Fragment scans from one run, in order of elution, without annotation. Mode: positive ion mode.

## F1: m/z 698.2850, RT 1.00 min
121.0306 (2551)
126.0540 (2250)
138.0542 (2817)
167.0349 (2834)
186.0753 (3252)
187.1452 (2419)
196.0628 (2003)
197.0454 (2590)
204.0880 (2683)
217.0802 (1853)
234.1080 (5253)
256.0812 (2003)
274.0925 (9999)
292.1021 (3100)

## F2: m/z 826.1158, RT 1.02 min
144.0650 (383)
146.0588 (1183)
159.0930 (363)
188.0713 (5380)
189.0756 (1334)
204.0811 (390)
205.0969 (1279)
206.1011 (376)
274.0930 (650)
444.0873 (287)
540.0090 (410)
558.0044 (287)
622.0286 (9999)
623.0316 (1689)

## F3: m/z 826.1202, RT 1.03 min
118.0621 (214)
126.0516 (231)
138.0562 (514)
146.0631 (658)
186.0747 (283)
188.0709 (3579)
189.0751 (831)
205.0981 (1265)
206.1020 (375)
274.0920 (467)
450.1845 (219)
622.0276 (9999)
623.0328 (1772)
624.0304 (352)

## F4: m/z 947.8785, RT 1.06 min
121.0282 (929)
139.0611 (1000)
168.0640 (1351)
186.0768 (789)
197.0423 (1280)
204.0857 (2824)
232.0812 (1123)
274.0927 (9999)
275.0986 (1772)
292.1032 (2614)
345.1429 (947)
387.1916 (825)
603.2999 (1000)
731.3252 (1263)

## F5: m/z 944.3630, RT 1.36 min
167.0395 (1504)
192.0602 (1217)
197.0464 (2888)
204.0875 (2124)
274.0925 (9999)
275.0976 (1814)
292.1049 (4057)
324.1388 (1265)
496.1949 (1312)
551.2406 (1384)
720.2893 (2624)
737.3097 (2505)
939.4081 (2602)
941.3788 (1193)

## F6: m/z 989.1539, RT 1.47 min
106.0651 (1407)
151.0860 (1182)
160.0423 (1246)
174.0570 (1266)
175.0875 (1608)
189.0699 (1168)
191.0863 (1000)
209.0912 (1155)
279.1165 (820)
307.1111 (3220)
308.1133 (1155)
324.1359 (9999)
325.1398 (2893)
368.1274 (1910)

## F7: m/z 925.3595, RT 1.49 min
174.0569 (2158)
189.0738 (1764)
204.0894 (3361)
229.1175 (1764)
274.0899 (3713)
289.0940 (1909)
292.1050 (5082)
307.1107 (5454)
324.1380 (9999)
325.1380 (3174)
326.1355 (1826)
366.1419 (1764)
368.1269 (3320)
534.2792 (4233)

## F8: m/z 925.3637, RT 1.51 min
167.0324 (1472)
168.0673 (1795)
174.0601 (2411)
175.0862 (1376)
189.0712 (2556)
204.0875 (2281)
274.0928 (3154)
307.1120 (5615)
324.1380 (9999)
325.1401 (2475)
368.1282 (5292)
435.2086 (1423)
495.1880 (2297)
534.2783 (4045)

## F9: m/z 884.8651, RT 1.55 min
121.0300 (1100)
167.0322 (2480)
168.0652 (1440)
186.0759 (2480)
192.0629 (1540)
197.0453 (2519)
204.0876 (3340)
256.0829 (1660)
274.0920 (9999)
275.0953 (1260)
292.1000 (2140)
366.1446 (1240)
534.2783 (1920)
821.3901 (2220)

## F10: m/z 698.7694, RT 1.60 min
121.0261 (2047)
126.0562 (1725)
167.0334 (4167)
179.0340 (1739)
186.0755 (2280)
196.0582 (1404)
197.0444 (3654)
204.0873 (3361)
256.0826 (2179)
274.0923 (9999)
292.1021 (4707)
316.1315 (2221)
329.1812 (1915)
449.2080 (2149)

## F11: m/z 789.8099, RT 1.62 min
167.0325 (4101)
179.0349 (2229)
186.0788 (1871)
197.0440 (2019)
204.0882 (4196)
227.1013 (2334)
274.0920 (9999)
275.0955 (1798)
292.1008 (2712)
344.1808 (8695)
345.1842 (2292)
431.2106 (2754)
631.2950 (4353)
632.2923 (1629)

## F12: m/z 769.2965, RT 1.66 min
138.0539 (3210)
167.0335 (4438)
179.0345 (7607)
196.0625 (2250)
197.0457 (3640)
204.0891 (3659)
214.0736 (3230)
274.0929 (9999)
292.1029 (3005)
300.1197 (3191)
316.1041 (3293)
358.1122 (4887)
506.2426 (3845)
507.2453 (2250)

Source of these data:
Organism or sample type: Mus musculus
Mass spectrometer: impact
Study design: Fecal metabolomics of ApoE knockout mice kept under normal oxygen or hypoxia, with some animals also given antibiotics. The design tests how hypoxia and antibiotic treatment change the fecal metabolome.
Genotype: ApoE knockout
Material: feces
Project: ApoE-Knockout Mice Hypoxia Antibiotics
Repository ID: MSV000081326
